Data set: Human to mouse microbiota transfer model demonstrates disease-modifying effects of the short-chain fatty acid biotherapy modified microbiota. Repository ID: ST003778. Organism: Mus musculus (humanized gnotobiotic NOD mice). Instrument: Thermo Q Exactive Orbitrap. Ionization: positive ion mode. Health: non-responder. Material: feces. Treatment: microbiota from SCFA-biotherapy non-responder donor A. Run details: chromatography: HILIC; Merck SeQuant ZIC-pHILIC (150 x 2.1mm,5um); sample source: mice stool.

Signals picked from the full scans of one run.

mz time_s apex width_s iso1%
387.175 749 9.5e5 9 -
229.081 749 9.2e5 19 -
148.097 750 3.4e6 18 -
222.134 750 3.2e6 16 -
262.093 750 1.9e6 32 -
174.039 750 1.2e6 16 -
173.056 750 9.4e5 20 -
180.102 750 9.3e5 14 -
496.244 750 9.2e5 45 -
230.064 750 9.1e5 29 -
212.056 750 8.8e5 24 -
191.111 751 4.6e6 23 -
351.251 751 1.3e6 11 -
363.177 752 2.8e6 25 -
173.092 752 1.7e6 28 -
334.180 752 1.0e6 20 -
116.055 753 3.4e6 4 -
329.183 753 3.1e6 23 -
701.494 753 2.8e6 104 -
366.130 753 1.6e6 17 -
219.134 753 1.4e6 29 -
423.175 753 9.0e5 15 -
451.257 753 8.9e5 16 -
214.072 754 3.8e6 66 -
359.162 754 1.0e6 10 -
167.082 754 9.9e5 13 -
116.060 755 4.4e6 9 -
427.245 755 2.0e6 16 -
230.138 755 1.4e6 8 -
332.147 755 1.0e6 17 -
234.145 756 2.6e6 15 -
273.002 756 2.5e6 15 -
366.202 756 8.9e5 7 -
176.129 757 2.3e6 15 -
116.104 758 2.4e6 10 -
327.158 758 2.2e6 17 -
405.136 758 1.6e6 24 -
259.166 758 1.3e6 12 -
116.036 758 1.3e6 5 -
345.165 758 1.1e6 25 -
230.103 759 2.8e6 28 -
200.176 759 2.3e6 18 -
380.181 759 1.8e6 15 -
224.056 759 1.5e6 15 -
246.038 759 1.4e6 15 -
229.155 759 1.2e6 17 -
475.326 760 4.1e6 134 33
138.053 760 4.0e6 15 -
284.100 760 3.7e6 15 -
231.134 760 3.4e6 12 -
273.145 760 3.4e6 20 -
117.068 760 3.0e6 15 -
247.166 760 2.8e6 18 -
162.055 760 1.8e6 16 -
200.028 760 1.7e6 14 -
217.155 760 1.1e6 13 -
196.097 761 4.4e6 15 13
268.093 761 3.6e6 51 -
310.150 761 2.6e6 20 -
379.171 761 1.4e6 18 -
387.176 761 1.3e6 17 -
372.142 761 1.1e6 44 -
116.088 762 2.2e6 5 -
234.918 762 1.8e6 64 -
322.188 762 1.7e6 13 -
306.082 762 1.4e6 30 -
331.150 762 1.4e6 11 -
121.081 762 1.2e6 15 -
287.134 762 1.2e6 10 -
258.146 762 1.1e6 17 -
367.187 762 9.1e5 16 -
299.136 763 3.3e6 23 -
172.072 763 1.4e6 12 -
702.497 763 1.2e6 76 -
374.156 763 1.0e6 12 -
259.092 764 2.7e6 27 -
289.139 764 2.6e6 28 -
116.038 764 2.0e6 8 -
143.082 764 1.3e6 19 -
171.096 764 1.1e6 13 -
407.105 764 8.9e5 14 -
180.087 765 3.1e6 15 -
412.228 765 1.5e6 25 -
382.171 765 1.3e6 55 -
247.058 765 1.3e6 23 -
195.113 765 1.2e6 15 -
228.179 765 1.1e6 8 -
375.140 766 3.6e6 20 -
359.145 766 9.8e5 5 -
427.185 766 9.6e5 10 -
227.139 766 9.1e5 24 -
398.157 767 1.7e6 18 -
208.181 767 1.5e6 84 -
210.098 767 1.4e6 27 -
304.103 767 1.4e6 45 -
289.207 767 1.1e6 23 -
211.070 767 9.8e5 17 -
144.081 767 9.1e5 28 -
215.053 768 3.1e6 26 -
337.162 768 2.3e6 14 -
275.074 768 2.0e6 15 -
186.113 768 1.6e6 17 -
240.135 768 1.6e6 22 -
175.061 768 1.2e6 21 -
298.115 768 4.7e6 19 -
299.160 768 1.1e6 16 -
396.186 768 8.8e5 6 -
189.088 769 4.2e6 15 -
210.113 769 2.7e6 19 -
320.099 769 1.4e6 22 -
408.118 769 1.0e6 13 -
343.113 770 1.3e6 23 -
218.040 770 1.3e6 21 -
191.148 771 1.4e6 14 -
308.161 771 1.3e6 47 -
260.197 772 3.6e6 18 -
277.090 772 2.1e6 40 -
311.160 772 2.0e6 22 -
346.112 772 2.0e6 16 -
248.150 772 1.1e6 26 -
315.154 772 9.1e5 9 -
287.094 772 8.9e5 14 -
227.064 773 2.6e6 34 -
248.125 773 2.2e6 27 -
397.122 773 2.0e6 21 -
476.236 773 1.4e6 15 -
352.161 773 1.2e6 19 -
184.072 773 1.1e6 21 -
298.150 773 9.5e5 23 -
243.146 773 8.8e5 7 -
391.187 774 3.7e6 15 29
174.087 774 3.3e6 13 -
256.118 774 2.5e6 22 -
250.093 774 1.4e6 15 -
262.069 774 1.4e6 28 -
307.101 774 1.3e6 22 -
799.172 774 1.2e6 20 -
315.168 774 1.1e6 25 -
226.082 774 1.1e6 17 -
261.108 774 1.1e6 51 -
272.076 774 9.2e5 29 -
425.240 775 2.4e6 13 -
160.188 775 1.9e6 10 -
439.187 775 1.5e6 32 -
368.182 775 1.4e6 25 -
383.180 775 1.1e6 25 -
282.119 775 1.0e6 6 -
274.128 775 9.4e5 32 -
192.087 776 3.1e6 35 -
243.096 776 2.9e6 25 -
321.130 776 1.3e6 21 -
296.135 776 1.1e6 17 -
161.131 777 3.7e6 12 -
350.096 777 2.6e6 14 -
303.155 777 2.5e6 15 -
221.122 777 1.2e6 11 -
270.109 777 1.0e6 20 -
264.096 777 9.5e5 13 -
88.076 777 9.1e5 14 -
161.092 778 2.1e6 20 -
203.103 778 2.0e6 14 -
271.102 778 1.4e6 41 -
270.120 778 1.4e6 16 -
242.092 778 1.2e6 25 -
226.045 778 1.1e6 16 -
146.106 778 4.1e6 10 -
136.076 778 3.9e6 16 -
168.946 778 3.1e6 74 -
147.115 778 2.0e6 14 -
156.077 778 1.8e6 20 -
492.170 778 1.7e6 25 -
314.171 778 1.3e6 16 -
162.929 778 8.8e5 79 -
119.049 778 8.8e5 14 -
204.124 778 8.8e5 32 -
323.064 779 3.2e6 15 -
160.079 779 2.2e6 11 -
366.139 779 1.2e6 9 -
355.150 779 1.2e6 26 -
349.111 780 2.6e6 40 -
332.194 780 1.9e6 17 -
373.209 780 1.5e6 13 -
144.081 780 8.9e5 36 -
330.116 781 3.4e6 25 -
345.046 781 1.7e6 15 -
176.129 781 1.3e6 13 -
399.188 781 1.3e6 8 -
155.011 781 1.3e6 14 -
267.098 781 9.0e5 22 -
155.045 781 8.8e5 13 -
319.163 782 3.7e6 21 24
146.130 782 3.1e6 12 -
330.150 782 1.5e6 15 -
314.208 782 1.2e6 21 -
147.044 782 1.1e6 11 -
371.145 782 9.3e5 12 -
203.053 783 3.6e6 22 -
160.160 783 2.9e6 13 -
146.134 783 2.8e6 10 -
146.141 783 2.3e6 12 -
275.136 783 1.1e6 26 -
285.157 783 9.8e5 6 -
146.093 783 8.7e5 6 -
347.125 784 2.9e6 28 -
208.119 784 2.5e6 20 -
146.165 784 2.2e6 12 -
214.119 784 2.1e6 19 -
148.122 784 1.7e6 14 -
123.044 784 1.6e6 18 -
400.209 784 1.5e6 16 -
418.198 784 1.4e6 43 -
434.166 784 1.4e6 24 -
204.064 784 1.1e6 21 -
344.155 784 1.0e6 23 -
202.108 785 4.3e6 18 -
192.109 785 4.3e6 16 -
220.082 785 2.7e6 20 -
218.139 785 1.7e6 22 -
302.087 785 1.6e6 37 -
289.152 785 1.4e6 18 -
196.108 785 8.9e5 13 -
225.037 786 1.4e6 22 -
348.145 786 1.4e6 16 -
297.119 786 1.2e6 13 -
285.128 786 1.1e6 23 -
298.102 787 1.7e6 22 -
394.172 787 1.0e6 41 -
305.084 787 9.2e5 66 -
335.135 788 3.3e6 14 -
188.036 788 1.6e6 18 -
345.179 788 1.4e6 18 -
367.150 788 1.0e6 11 -
142.087 788 9.4e5 28 -
358.074 788 9.0e5 18 -
281.150 788 3.9e6 16 -
260.149 788 1.4e6 15 -
395.062 788 1.3e6 21 -
198.077 789 3.4e6 43 -
247.129 789 2.7e6 35 -
435.055 789 1.7e6 14 -
423.260 789 1.3e6 19 -
336.092 790 2.7e6 21 -
290.123 790 2.6e6 60 -
172.067 790 2.1e6 17 -
274.188 790 1.9e6 18 -
280.140 790 1.8e6 25 -
231.117 790 1.5e6 16 -
282.119 790 1.2e6 17 -
353.171 790 1.1e6 31 -
202.119 791 9.0e5 25 -
217.091 791 8.8e5 29 -
390.107 792 3.8e6 19 -
413.073 792 2.1e6 17 -
313.115 792 1.2e6 24 -
287.124 793 3.8e6 35 -
201.088 793 3.4e6 37 -
215.065 793 1.7e6 12 -
244.118 793 1.7e6 20 -
410.193 793 1.4e6 16 -
187.072 793 1.2e6 45 -
300.121 793 1.1e6 28 -
243.134 793 1.0e6 20 -
408.118 794 4.0e6 17 17
277.123 794 3.9e6 29 -
239.151 794 2.0e6 16 -
256.093 794 1.9e6 27 -
180.078 794 1.2e6 17 -
280.212 794 1.0e6 27 -
206.139 795 1.1e6 13 -
430.158 795 1.0e6 29 -
190.119 797 4.3e6 14 -
286.177 797 2.3e6 17 -
245.064 797 2.2e6 32 -
301.103 797 2.1e6 30 -
415.171 798 1.6e6 21 -
197.091 798 1.3e6 22 -
351.128 798 1.3e6 54 -
255.085 798 9.4e5 54 -
267.135 799 2.7e6 31 -
362.144 799 2.0e6 24 -
290.150 799 1.7e6 13 -
231.098 799 2.8e6 76 -
352.187 799 1.1e6 16 -
400.575 799 8.7e5 8 -
366.064 800 1.4e6 21 -
310.114 801 3.1e6 22 -
296.135 801 1.2e6 33 -
246.182 802 1.3e6 14 -
332.096 803 1.8e6 22 -
341.134 803 1.2e6 27 -
285.157 803 1.0e6 16 -
377.168 804 9.8e5 23 -
347.157 804 8.9e5 22 -
194.103 805 4.3e6 23 -
222.134 805 1.7e6 17 -
253.155 805 1.7e6 20 -
292.152 805 1.6e6 29 -
246.134 805 1.4e6 20 -
172.120 805 1.4e6 63 -
301.176 805 1.3e6 14 -
374.239 805 1.1e6 26 -
348.099 805 9.9e5 34 -
325.101 805 9.2e5 26 -
255.146 806 4.0e6 17 -
319.151 806 3.0e6 18 -
355.186 806 1.3e6 23 -
324.189 806 1.1e6 34 -
316.154 806 9.6e5 22 -
401.205 807 2.4e6 28 -
211.606 807 1.9e6 13 -
401.169 807 1.5e6 27 -
294.145 808 3.3e6 13 19
332.132 808 1.8e6 33 -
314.147 808 1.6e6 16 -
289.139 808 1.4e6 16 -
268.104 808 1.0e6 30 -
186.088 808 9.3e5 16 -
245.113 809 2.1e6 19 -
158.093 809 1.5e6 15 -
367.198 809 1.3e6 15 -
222.098 810 4.3e6 40 -
399.261 810 1.9e6 13 -
262.069 810 1.8e6 9 -
442.144 810 1.6e6 24 -
329.133 810 1.2e6 27 -
441.236 810 2.6e6 19 29
240.123 810 1.4e6 19 -
305.171 810 1.3e6 18 -
143.082 810 1.1e6 14 -
305.153 810 1.0e6 28 -
314.172 810 1.0e6 22 -
407.166 812 3.6e6 29 -
180.087 812 2.8e6 23 -
402.151 812 2.6e6 27 -
272.161 812 2.1e6 15 -
357.166 812 1.6e6 16 -
389.203 812 1.0e6 21 -
262.129 812 9.4e5 16 -
364.199 813 4.0e6 16 -
325.176 813 2.9e6 16 -
343.170 813 1.8e6 7 -
436.241 813 1.8e6 23 35
397.245 813 1.6e6 24 -
211.058 813 1.4e6 27 -
354.202 813 1.3e6 19 -
346.198 813 1.2e6 22 -
379.148 813 1.1e6 16 -
308.121 813 1.1e6 14 -
392.166 813 9.8e5 13 -
260.161 813 9.3e5 17 -
385.172 813 9.2e5 5 -
259.102 814 4.1e6 16 -
296.161 814 3.8e6 15 17
363.188 814 3.5e6 15 -
275.161 814 2.3e6 20 -
360.166 814 1.5e6 32 -
399.138 814 1.5e6 19 -
358.162 814 1.2e6 12 -
326.132 814 9.7e5 10 -
202.119 815 9.3e5 17 -
217.069 817 3.1e6 15 -
193.083 817 1.5e6 17 -
365.153 817 1.2e6 20 -
212.041 818 1.3e6 16 -
212.113 818 9.2e5 10 -
271.129 819 2.6e6 19 -
243.145 819 1.5e6 30 -
252.145 819 1.1e6 15 -
335.161 819 8.8e5 16 -
248.125 820 3.5e6 16 -
360.070 820 2.1e6 25 -
132.066 820 1.9e6 18 -
377.155 820 1.9e6 15 -
326.171 820 1.9e6 17 -
353.147 820 1.4e6 27 -
162.600 820 1.4e6 15 -
396.188 820 9.4e5 27 -
164.092 821 4.2e6 24 -
118.086 821 1.2e6 19 -
234.109 821 8.8e5 32 -
362.066 822 9.3e5 18 -
350.172 822 9.1e5 33 -
150.076 823 2.3e6 17 -
315.115 823 1.4e6 38 -
169.074 823 1.4e6 18 -
95.060 823 1.1e6 19 -
294.182 824 1.5e6 15 -
252.097 824 1.4e6 27 -
458.188 824 1.0e6 34 -
130.087 825 4.6e6 22 -
378.177 825 3.3e6 27 -
135.056 826 2.0e6 43 -
366.165 826 9.2e5 19 -
205.119 827 4.7e6 19 11
274.104 827 4.3e6 68 -
345.179 827 1.2e6 11 -
260.077 827 9.9e5 36 -
399.177 827 8.7e5 13 -
288.121 828 1.7e6 22 -
122.024 828 1.6e6 42 -
